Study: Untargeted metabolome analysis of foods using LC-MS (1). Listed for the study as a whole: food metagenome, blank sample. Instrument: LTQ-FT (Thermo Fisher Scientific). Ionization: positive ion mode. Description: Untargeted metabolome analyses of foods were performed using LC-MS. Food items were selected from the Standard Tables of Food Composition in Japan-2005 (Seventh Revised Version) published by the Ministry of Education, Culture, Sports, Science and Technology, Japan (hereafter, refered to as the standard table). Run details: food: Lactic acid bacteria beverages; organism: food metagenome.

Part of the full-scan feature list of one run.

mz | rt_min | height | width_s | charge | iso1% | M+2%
866.257 | 12.62 | 3.9e4 | 29 | 2 | 61 | -
1065.319 | 12.62 | 3.6e4 | 28 | - | - | -
867.776 | 12.62 | 2.9e4 | 42 | - | - | -
932.746 | 12.62 | 2.0e4 | 26 | - | - | -
470.186 | 12.67 | 8.3e4 | 15 | - | - | -
528.200 | 12.67 | 4.5e4 | 16 | - | - | -
452.175 | 12.67 | 3.8e4 | 20 | - | - | -
874.247 | 12.67 | 3.5e4 | 46 | 2 | 63 | -
709.185 | 12.67 | 2.8e4 | 42 | - | - | -
695.206 | 12.74 | 5.3e4 | 26 | - | - | -
452.128 | 12.74 | 5.0e4 | 49 | - | - | -
973.323 | 12.74 | 4.2e4 | 15 | - | - | -
711.197 | 12.74 | 1.7e4 | 26 | - | - | -
388.181 | 12.74 | 1.6e4 | 17 | - | - | -
426.168 | 12.74 | 1.3e4 | 15 | - | - | -
727.203 | 12.79 | 2.1e4 | 12 | - | - | -
456.183 | 12.79 | 1.5e4 | 14 | - | - | -
713.699 | 12.83 | 2.2e4 | 43 | - | - | -
846.074 | 12.83 | 2.1e4 | 21 | - | - | -
347.166 | 12.88 | 4.1e4 | 19 | - | - | -
533.154 | 12.93 | 9.0e4 | 52 | 2 | 44 | -
625.183 | 12.93 | 4.3e4 | 10 | - | - | -
956.293 | 12.93 | 2.8e4 | 22 | - | - | -
290.133 | 12.93 | 2.8e4 | 10 | - | - | -
720.138 | 12.93 | 2.8e4 | 31 | - | - | -
347.094 | 12.93 | 2.7e4 | 42 | - | - | -
793.226 | 12.93 | 2.3e4 | 28 | - | - | -
558.083 | 12.93 | 2.2e4 | 16 | - | - | -
524.152 | 12.93 | 2.0e4 | 26 | - | - | -
1037.319 | 12.93 | 1.8e4 | 20 | - | - | -
515.208 | 12.97 | 4.8e4 | 13 | - | - | -
371.101 | 12.97 | 4.4e4 | 45 | - | - | -
292.102 | 12.97 | 3.9e4 | 16 | - | - | -
362.095 | 12.97 | 3.1e4 | 14 | - | - | -
964.836 | 13.00 | 4.4e4 | 19 | - | - | -
453.099 | 13.00 | 3.4e4 | 31 | - | - | -
547.142 | 13.00 | 3.3e4 | 12 | - | - | -
497.125 | 13.00 | 1.7e4 | 10 | - | - | -
432.171 | 13.05 | 3.1e4 | 23 | - | - | -
337.074 | 13.05 | 2.3e4 | 14 | - | - | -
397.134 | 13.10 | 2.2e4 | 19 | - | - | -
160.133 | 13.16 | 6.0e4 | 14 | - | - | -
280.138 | 13.22 | 6.7e4 | 21 | - | - | -
460.115 | 13.22 | 6.2e4 | 57 | 2 | 40 | -
541.642 | 13.22 | 6.0e4 | 60 | - | - | -
280.110 | 13.22 | 1.5e4 | 18 | - | - | -
837.136 | 13.28 | 6.2e4 | 18 | - | - | -
379.088 | 13.28 | 5.6e4 | 31 | - | - | -
396.186 | 13.28 | 5.1e4 | 15 | - | - | -
586.233 | 13.28 | 3.8e4 | 15 | - | - | -
558.086 | 13.35 | 5.7e4 | 26 | - | - | -
370.083 | 13.35 | 4.1e4 | 44 | - | - | -
836.120 | 13.35 | 3.6e4 | 21 | - | - | -
198.097 | 13.35 | 1.8e4 | 31 | - | - | -
223.117 | 13.41 | 8.9e4 | 29 | - | - | -
677.016 | 13.41 | 5.1e4 | 67 | - | - | -
673.214 | 13.47 | 8.8e4 | 36 | - | - | -
561.193 | 13.47 | 8.5e4 | 46 | - | - | -
839.147 | 13.47 | 8.1e4 | 35 | - | - | -
1125.872 | 13.47 | 6.7e4 | 39 | - | - | -
518.836 | 13.47 | 6.0e4 | 35 | - | - | -
562.512 | 13.47 | 5.0e4 | 18 | - | - | -
186.076 | 13.47 | 4.3e4 | 40 | - | - | -
612.644 | 13.53 | 8.8e4 | 58 | - | - | -
424.181 | 13.53 | 8.4e4 | 26 | - | - | -
959.677 | 13.53 | 7.1e4 | 40 | - | - | -
518.463 | 13.53 | 7.1e4 | 30 | - | - | -
379.123 | 13.53 | 3.5e4 | 30 | - | - | -
380.191 | 13.66 | 5.0e4 | 14 | - | - | -
563.830 | 13.83 | 3.7e4 | 122 | - | - | -
271.081 | 13.88 | 8.2e4 | 81 | - | - | -
309.118 | 13.88 | 7.8e4 | 24 | - | - | -
339.128 | 13.88 | 7.3e4 | 24 | - | - | -
277.092 | 13.88 | 6.8e4 | 24 | - | - | -
201.075 | 13.88 | 5.6e4 | 60 | - | - | -
649.216 | 13.88 | 5.2e4 | 13 | - | - | -
353.107 | 13.88 | 4.6e4 | 36 | - | - | -
207.086 | 13.88 | 3.9e4 | 65 | - | - | -
231.086 | 13.88 | 3.8e4 | 45 | - | - | -
247.081 | 13.93 | 7.8e4 | 66 | - | - | -
562.950 | 13.93 | 7.2e4 | 73 | - | - | -
195.086 | 13.93 | 6.7e4 | 49 | - | - | -
290.075 | 13.93 | 6.4e4 | 71 | - | - | -
367.122 | 13.93 | 5.5e4 | 24 | - | - | -
219.026 | 13.93 | 4.9e4 | 78 | - | - | -
187.060 | 13.93 | 4.4e4 | 63 | - | - | -
219.086 | 13.93 | 4.4e4 | 20 | - | - | -
273.096 | 13.93 | 4.2e4 | 35 | - | - | -
708.224 | 13.93 | 3.9e4 | 113 | - | - | -
321.117 | 13.93 | 3.3e4 | 31 | - | - | -
441.161 | 13.93 | 3.2e4 | 20 | - | - | -
291.106 | 13.93 | 3.1e4 | 65 | - | - | -
175.060 | 13.93 | 2.7e4 | 24 | - | - | -
213.075 | 13.93 | 2.1e4 | 21 | - | - | -
261.096 | 13.99 | 8.9e4 | 70 | - | - | -
205.070 | 13.99 | 7.4e4 | 142 | - | - | -
1127.634 | 13.99 | 4.4e4 | 31 | - | - | -
259.081 | 13.99 | 3.8e4 | 82 | - | - | -
297.117 | 13.99 | 3.8e4 | 21 | - | - | -
255.086 | 14.05 | 2.9e4 | 90 | - | - | -
452.125 | 14.12 | 5.6e4 | 55 | - | - | -
223.081 | 14.12 | 4.6e4 | 59 | - | - | -
724.193 | 14.12 | 4.5e4 | 76 | - | - | -
294.153 | 14.12 | 4.3e4 | 14 | - | - | -
543.128 | 14.12 | 4.2e4 | 42 | - | - | -
380.109 | 14.12 | 2.4e4 | 28 | - | - | -
183.086 | 14.12 | 2.0e4 | 35 | - | - | -
704.210 | 14.18 | 8.7e4 | 145 | 2 | 48 | -
371.101 | 14.18 | 6.7e4 | 182 | - | - | -
533.153 | 14.18 | 6.3e4 | 125 | - | - | -
724.201 | 14.18 | 4.7e4 | 70 | - | - | -
875.265 | 14.23 | 7.1e4 | 131 | - | - | -
875.771 | 14.23 | 3.0e4 | 35 | - | - | -
342.138 | 14.23 | 2.1e4 | 52 | - | - | -
253.091 | 14.23 | 2.1e4 | 55 | - | - | -
883.258 | 14.28 | 7.6e4 | 25 | 2 | 67 | -
747.082 | 14.28 | 5.9e4 | 97 | - | - | -
379.087 | 14.28 | 5.9e4 | 60 | - | - | -
541.638 | 14.28 | 3.6e4 | 38 | - | - | -
577.105 | 14.28 | 3.0e4 | 25 | - | - | -
437.202 | 14.28 | 2.9e4 | 32 | - | - | -
482.751 | 14.28 | 2.5e4 | 21 | - | - | -
379.121 | 14.28 | 1.5e4 | 25 | - | - | -
959.668 | 14.32 | 4.8e4 | 34 | - | - | -
837.132 | 14.32 | 4.2e4 | 21 | - | - | -
673.215 | 14.32 | 4.1e4 | 44 | - | - | -
675.750 | 14.32 | 3.8e4 | 21 | - | - | -
298.061 | 14.32 | 3.8e4 | 62 | - | - | -
199.060 | 14.32 | 2.4e4 | 19 | - | - | -
181.070 | 14.32 | 1.6e4 | 38 | - | - | -
541.140 | 14.36 | 8.1e4 | 62 | 2 | 46 | -
308.171 | 14.36 | 7.3e4 | 32 | - | - | -
802.441 | 14.36 | 6.4e4 | 72 | 1 | 46 | -
967.423 | 14.36 | 4.8e4 | 29 | - | - | -
686.243 | 14.36 | 4.5e4 | 49 | - | - | -
667.226 | 14.36 | 4.2e4 | 137 | - | - | -
225.076 | 14.36 | 3.8e4 | 63 | - | - | -
370.081 | 14.36 | 3.7e4 | 56 | - | - | -
836.128 | 14.36 | 2.5e4 | 35 | - | - | -
349.113 | 14.36 | 2.0e4 | 20 | - | - | -
783.214 | 14.41 | 8.4e4 | 128 | - | - | -
198.097 | 14.41 | 7.1e4 | 113 | - | - | -
460.113 | 14.41 | 6.7e4 | 39 | - | - | -
344.126 | 14.41 | 3.8e4 | 77 | - | - | -
846.067 | 14.41 | 3.0e4 | 54 | - | - | -
441.098 | 14.41 | 3.0e4 | 115 | - | - | -
388.094 | 14.41 | 2.9e4 | 16 | - | - | -
522.201 | 14.47 | 7.0e4 | 103 | - | - | -
245.101 | 14.47 | 2.0e4 | 29 | - | - | -
1044.389 | 14.52 | 3.3e4 | 45 | - | - | -
415.049 | 14.52 | 1.8e4 | 35 | - | - | -
703.267 | 14.58 | 7.3e4 | 111 | - | - | -
883.247 | 14.66 | 4.4e4 | 20 | - | - | -
962.237 | 14.71 | 5.5e4 | 37 | - | - | -
991.325 | 14.71 | 4.4e4 | 54 | - | - | -
677.015 | 14.76 | 3.9e4 | 69 | - | - | -
460.615 | 14.76 | 2.1e4 | 44 | - | - | -
220.081 | 14.76 | 1.7e4 | 23 | - | - | -
610.566 | 14.81 | 3.4e4 | 147 | - | - | -
1120.606 | 14.85 | 5.0e4 | 78 | - | - | -
533.658 | 14.85 | 4.4e4 | 12 | - | - | -
297.118 | 14.85 | 2.3e4 | 54 | - | - | -
522.381 | 14.90 | 2.1e4 | 30 | - | - | -
325.071 | 14.90 | 1.1e4 | 27 | - | - | -
547.144 | 14.95 | 4.8e4 | 72 | - | - | -
1124.105 | 14.95 | 3.6e4 | 34 | - | - | -
542.171 | 14.99 | 1.5e4 | 22 | - | - | -
385.091 | 15.04 | 8.1e4 | 257 | - | - | -
452.127 | 15.04 | 5.0e4 | 116 | - | - | -
519.210 | 15.04 | 4.9e4 | 46 | - | - | -
709.192 | 15.04 | 3.5e4 | 21 | - | - | -
240.107 | 15.04 | 1.4e4 | 16 | - | - | -
686.242 | 15.09 | 5.1e4 | 118 | - | - | -
883.256 | 15.09 | 4.8e4 | 57 | - | - | -
864.317 | 15.09 | 2.9e4 | 64 | - | - | -
784.214 | 15.09 | 2.2e4 | 28 | - | - | -
966.113 | 15.09 | 2.1e4 | 26 | - | - | -
533.654 | 15.16 | 2.9e4 | 61 | - | - | -
213.075 | 15.16 | 2.0e4 | 31 | - | - | -
379.590 | 15.16 | 1.9e4 | 25 | - | - | -
704.715 | 15.22 | 4.4e4 | 80 | - | - | -
875.771 | 15.22 | 3.5e4 | 124 | - | - | -
675.748 | 15.22 | 3.0e4 | 40 | - | - | -
175.059 | 15.22 | 1.7e4 | 26 | - | - | -
727.205 | 15.27 | 4.2e4 | 84 | - | - | -
883.749 | 15.27 | 3.7e4 | 58 | - | - | -
460.328 | 15.27 | 2.5e4 | 35 | - | - | -
383.077 | 15.27 | 2.2e4 | 86 | - | - | -
623.177 | 15.27 | 2.0e4 | 30 | - | - | -
245.102 | 15.32 | 1.4e4 | 78 | - | - | -
460.202 | 15.32 | 1.3e4 | 32 | - | - | -
362.097 | 15.37 | 2.9e4 | 33 | - | - | -
469.147 | 15.37 | 2.4e4 | 19 | - | - | -
784.220 | 15.48 | 2.0e4 | 38 | - | - | -
367.122 | 15.48 | 1.9e4 | 46 | - | - | -
1154.389 | 15.53 | 3.7e4 | 44 | - | - | -
345.057 | 15.59 | 2.0e4 | 14 | - | - | -
451.146 | 15.59 | 1.4e4 | 26 | - | - | -
724.200 | 15.66 | 2.4e4 | 45 | - | - | -
847.064 | 15.66 | 2.2e4 | 32 | - | - | -
1153.383 | 15.71 | 6.8e4 | 66 | - | - | -
962.240 | 15.75 | 3.7e4 | 52 | - | - | -
237.096 | 15.80 | 5.7e4 | 185 | - | - | -
516.971 | 15.80 | 3.1e4 | 197 | - | - | -
342.140 | 15.80 | 1.2e4 | 34 | - | - | -
709.186 | 15.85 | 2.6e4 | 67 | - | - | -
362.154 | 15.85 | 1.9e4 | 111 | - | - | -
175.060 | 15.85 | 1.2e4 | 39 | - | - | -
1122.346 | 15.91 | 2.3e4 | 24 | - | - | -
502.175 | 15.91 | 2.1e4 | 24 | - | - | -
876.260 | 15.91 | 1.4e4 | 24 | - | - | -
237.076 | 15.91 | 1.1e4 | 25 | - | - | -
199.059 | 15.91 | 9.8e3 | 55 | - | - | -
222.097 | 15.96 | 1.4e4 | 14 | - | - | -
325.071 | 15.96 | 1.0e4 | 39 | - | - | -
750.204 | 16.01 | 3.3e4 | 62 | - | - | -
392.287 | 16.06 | 8.2e3 | 24 | - | - | -
803.453 | 16.13 | 1.6e4 | 35 | - | - | -
289.059 | 16.13 | 1.5e4 | 28 | - | - | -
959.676 | 16.24 | 2.4e4 | 44 | - | - | -
884.262 | 16.24 | 1.6e4 | 36 | - | - | -
490.170 | 16.24 | 1.5e4 | 41 | - | - | -
191.055 | 16.24 | 1.0e4 | 12 | - | - | -
1153.381 | 16.28 | 2.4e4 | 30 | - | - | -
1124.115 | 16.28 | 2.0e4 | 23 | - | - | -
649.213 | 16.28 | 1.4e4 | 35 | - | - | -
1315.430 | 16.34 | 2.1e4 | 28 | - | - | -
405.096 | 16.34 | 1.1e4 | 32 | - | - | -
709.193 | 16.41 | 2.3e4 | 197 | - | - | -
747.085 | 16.46 | 2.6e4 | 135 | - | - | -
308.171 | 16.46 | 1.7e4 | 103 | - | - | -
367.125 | 16.46 | 9.1e3 | 27 | - | - | -
843.092 | 16.52 | 3.1e4 | 86 | - | - | -
959.665 | 16.59 | 2.1e4 | 32 | - | - | -
255.086 | 16.59 | 8.8e3 | 31 | - | - | -
612.644 | 16.64 | 2.7e4 | 75 | - | - | -
724.193 | 16.64 | 2.0e4 | 73 | - | - | -
164.063 | 16.64 | 1.3e4 | 76 | - | - | -
964.822 | 16.70 | 3.3e4 | 110 | - | - | -
441.099 | 16.70 | 2.1e4 | 55 | - | - | -
388.092 | 16.70 | 1.3e4 | 38 | - | - | -
366.108 | 16.70 | 1.2e4 | 68 | - | - | -
460.617 | 16.70 | 1.2e4 | 24 | - | - | -
837.149 | 16.70 | 1.2e4 | 30 | - | - | -
649.222 | 16.74 | 1.1e4 | 39 | - | - | -
1046.844 | 16.74 | 9.9e3 | 34 | - | - | -
727.199 | 16.94 | 2.1e4 | 35 | - | - | -
183.086 | 16.94 | 9.0e3 | 60 | - | - | -
875.265 | 16.99 | 2.8e4 | 42 | 2 | 53 | -
433.132 | 17.05 | 1.2e4 | 48 | - | - | -
959.678 | 17.11 | 2.1e4 | 39 | - | - | -
748.640 | 17.11 | 2.0e4 | 20 | - | - | -
324.129 | 17.11 | 1.3e4 | 16 | - | - | -
864.308 | 17.21 | 1.5e4 | 70 | - | - | -
469.115 | 17.21 | 1.3e4 | 28 | - | - | -
181.070 | 17.32 | 1.1e4 | 53 | - | - | -
175.060 | 17.32 | 7.4e3 | 57 | - | - | -
883.243 | 17.46 | 2.2e4 | 47 | - | - | -
708.224 | 17.46 | 1.9e4 | 40 | - | - | -
610.561 | 17.57 | 1.9e4 | 63 | - | - | -
255.086 | 17.57 | 9.6e3 | 36 | - | - | -
1054.311 | 17.63 | 1.6e4 | 54 | - | - | -
502.168 | 17.63 | 1.4e4 | 32 | - | - | -
325.143 | 17.63 | 6.1e3 | 25 | - | - | -
383.077 | 17.67 | 1.2e4 | 70 | - | - | -
469.125 | 17.67 | 1.1e4 | 26 | - | - | -
249.206 | 17.74 | 9.0e3 | 64 | - | - | -
147.065 | 17.74 | 6.4e3 | 28 | - | - | -
713.198 | 17.81 | 2.0e4 | 64 | - | - | -
441.099 | 17.81 | 1.5e4 | 44 | - | - | -
967.422 | 17.88 | 2.2e4 | 28 | - | - | -
490.172 | 17.88 | 1.2e4 | 52 | - | - | -
270.118 | 17.94 | 9.7e3 | 23 | - | - | -
490.177 | 18.00 | 1.7e4 | 83 | - | - | -
259.081 | 18.00 | 9.7e3 | 71 | - | - | -
222.097 | 18.10 | 1.3e4 | 62 | - | - | -
864.319 | 18.10 | 1.0e4 | 32 | - | - | -
883.252 | 18.16 | 2.6e4 | 54 | - | - | -
362.152 | 18.16 | 1.6e4 | 33 | - | - | -
846.074 | 18.24 | 1.3e4 | 52 | - | - | -
1044.379 | 18.31 | 1.7e4 | 25 | - | - | -
460.339 | 18.38 | 1.2e4 | 29 | - | - | -
207.087 | 18.43 | 1.1e4 | 29 | - | - | -
279.047 | 18.43 | 7.9e3 | 23 | - | - | -
883.754 | 18.54 | 2.8e4 | 64 | - | - | -
205.107 | 18.54 | 2.5e4 | 54 | - | - | -
273.096 | 18.54 | 1.2e4 | 55 | - | - | -
379.589 | 18.59 | 2.1e4 | 20 | - | - | -
560.317 | 18.65 | 2.5e4 | 95 | - | - | -
613.788 | 18.71 | 6.9e4 | 37 | - | - | -
426.008 | 18.71 | 6.6e4 | 23 | - | - | -
427.015 | 18.71 | 5.2e4 | 12 | - | - | -
240.107 | 18.71 | 4.9e4 | 15 | - | - | -
612.642 | 18.71 | 4.4e4 | 37 | - | - | -
253.091 | 18.71 | 4.3e4 | 18 | - | - | -
518.458 | 18.71 | 3.0e4 | 34 | - | - | -
613.691 | 18.71 | 3.0e4 | 25 | - | - | -
241.128 | 18.71 | 2.6e4 | 80 | - | - | -
481.131 | 18.71 | 2.6e4 | 44 | - | - | -
748.635 | 18.71 | 2.5e4 | 83 | - | - | -
367.123 | 18.71 | 2.5e4 | 28 | - | - | -
562.070 | 18.78 | 5.7e4 | 53 | - | - | -
562.950 | 18.78 | 5.4e4 | 40 | - | - | -
614.740 | 18.78 | 5.1e4 | 29 | - | - | -
962.238 | 18.78 | 4.5e4 | 69 | - | - | -
519.210 | 18.78 | 4.4e4 | 163 | - | - | -
561.193 | 18.78 | 4.1e4 | 66 | - | - | -
677.021 | 18.78 | 3.8e4 | 41 | - | - | -
959.673 | 18.78 | 3.5e4 | 47 | - | - | -
839.164 | 18.78 | 2.6e4 | 34 | - | - | -
518.834 | 18.78 | 2.4e4 | 28 | - | - | -
191.054 | 18.78 | 1.4e4 | 44 | - | - | -
385.159 | 18.90 | 7.4e4 | 12 | - | - | -
362.143 | 18.90 | 5.5e4 | 12 | - | - | -
723.186 | 18.90 | 1.4e4 | 50 | - | - | -
201.075 | 18.90 | 1.3e4 | 16 | - | - | -
335.180 | 19.05 | 5.8e4 | 18 | - | - | -
225.075 | 19.11 | 1.1e4 | 42 | - | - | -
437.208 | 19.21 | 3.0e4 | 9 | - | - | -
423.196 | 19.26 | 3.5e4 | 23 | - | - | -
372.872 | 19.26 | 2.4e4 | 16 | - | - | -
547.142 | 19.26 | 2.0e4 | 49 | - | - | -
541.138 | 19.26 | 1.9e4 | 34 | - | - | -
379.088 | 19.26 | 1.4e4 | 38 | - | - | -
289.056 | 19.26 | 9.6e3 | 42 | - | - | -
231.086 | 19.26 | 7.5e3 | 53 | - | - | -
456.206 | 19.32 | 6.0e4 | 19 | - | - | -
711.355 | 19.32 | 4.7e4 | 13 | - | - | -
703.271 | 19.32 | 2.3e4 | 46 | - | - | -
356.180 | 19.32 | 2.3e4 | 13 | - | - | -
275.155 | 19.37 | 4.9e4 | 13 | - | - | -
446.211 | 19.37 | 2.6e4 | 13 | - | - | -
201.075 | 19.37 | 1.1e4 | 42 | - | - | -
277.091 | 19.37 | 9.0e3 | 33 | - | - | -
519.210 | 19.42 | 2.4e4 | 59 | - | - | -
297.117 | 19.42 | 1.2e4 | 200 | - | - | -
308.171 | 19.42 | 9.0e3 | 13 | - | - | -
273.096 | 19.42 | 7.9e3 | 36 | - | - | -
365.104 | 19.49 | 2.1e4 | 91 | - | - | -
727.210 | 19.49 | 1.0e4 | 14 | - | - | -
308.103 | 19.49 | 5.3e3 | 16 | - | - | -
707.220 | 19.54 | 2.8e4 | 41 | - | - | -
294.154 | 19.54 | 2.2e4 | 45 | - | - | -
219.086 | 19.54 | 1.4e4 | 24 | - | - | -
460.114 | 19.54 | 9.5e3 | 26 | - | - | -
301.150 | 19.67 | 2.0e4 | 19 | - | - | -
478.201 | 19.73 | 1.7e4 | 19 | - | - | -
635.286 | 19.80 | 8.0e4 | 15 | - | - | -
703.275 | 19.80 | 1.0e4 | 24 | - | - | -
414.044 | 19.86 | 7.4e4 | 36 | - | - | -
576.094 | 19.86 | 4.3e4 | 51 | - | - | -
750.203 | 19.86 | 2.5e4 | 87 | - | - | -
220.081 | 19.86 | 2.1e4 | 24 | - | - | -
561.192 | 19.86 | 2.1e4 | 35 | - | - | -
335.180 | 19.86 | 1.4e4 | 24 | - | - | -
847.063 | 19.86 | 1.4e4 | 35 | - | - | -
132.102 | 19.92 | 2.8e4 | 20 | - | - | -
816.333 | 19.92 | 2.6e4 | 17 | - | - | -
843.093 | 19.92 | 2.6e4 | 128 | - | - | -
173.128 | 19.92 | 2.2e4 | 16 | - | - | -
677.020 | 19.92 | 1.9e4 | 56 | - | - | -
481.133 | 19.92 | 1.3e4 | 24 | - | - | -
460.362 | 19.92 | 1.3e4 | 28 | - | - | -
253.091 | 19.92 | 8.9e3 | 42 | - | - | -
205.106 | 19.92 | 5.1e3 | 65 | - | - | -
522.377 | 19.97 | 3.3e4 | 31 | - | - | -
323.180 | 19.97 | 2.5e4 | 13 | - | - | -
673.214 | 19.97 | 1.6e4 | 124 | - | - | -
564.228 | 20.02 | 3.0e4 | 27 | - | - | -
748.637 | 20.02 | 1.7e4 | 113 | - | - | -
420.185 | 20.08 | 3.3e4 | 34 | - | - | -
399.186 | 20.08 | 1.9e4 | 23 | - | - | -
959.658 | 20.08 | 1.7e4 | 56 | - | - | -
392.190 | 20.08 | 1.5e4 | 23 | - | - | -
964.818 | 20.13 | 2.7e4 | 21 | - | - | -
485.717 | 20.13 | 2.0e4 | 14 | - | - | -
524.743 | 20.20 | 4.8e4 | 14 | 2 | 45 | -
802.439 | 20.20 | 1.9e4 | 64 | - | - | -
563.833 | 20.25 | 1.6e4 | 159 | - | - | -
521.255 | 20.30 | 6.1e4 | 18 | - | - | -
561.194 | 20.30 | 1.7e4 | 84 | - | - | -
783.209 | 20.30 | 7.6e3 | 36 | - | - | -
703.268 | 20.37 | 8.9e3 | 18 | - | - | -
398.202 | 20.43 | 7.3e4 | 29 | 1 | 18 | -
237.096 | 20.49 | 2.0e4 | 217 | - | - | -
392.286 | 20.49 | 9.7e3 | 51 | - | - | -
277.092 | 20.49 | 8.1e3 | 40 | - | - | -
329.083 | 20.55 | 3.5e4 | 29 | - | - | -
345.057 | 20.62 | 8.2e4 | 29 | - | - | -
635.177 | 20.62 | 5.7e4 | 22 | - | - | -
324.128 | 20.62 | 5.2e4 | 26 | - | - | -
651.149 | 20.62 | 3.1e4 | 18 | - | - | -
671.202 | 20.62 | 2.4e4 | 40 | - | - | -
338.144 | 20.62 | 1.3e4 | 26 | - | - | -
687.170 | 20.62 | 9.5e3 | 18 | - | - | -
259.080 | 20.62 | 6.8e3 | 33 | - | - | -
273.096 | 20.62 | 6.2e3 | 33 | - | - | -
352.159 | 20.67 | 2.3e4 | 26 | - | - | -
189.075 | 20.74 | 7.3e3 | 29 | - | - | -
245.100 | 20.74 | 6.0e3 | 28 | - | - | -
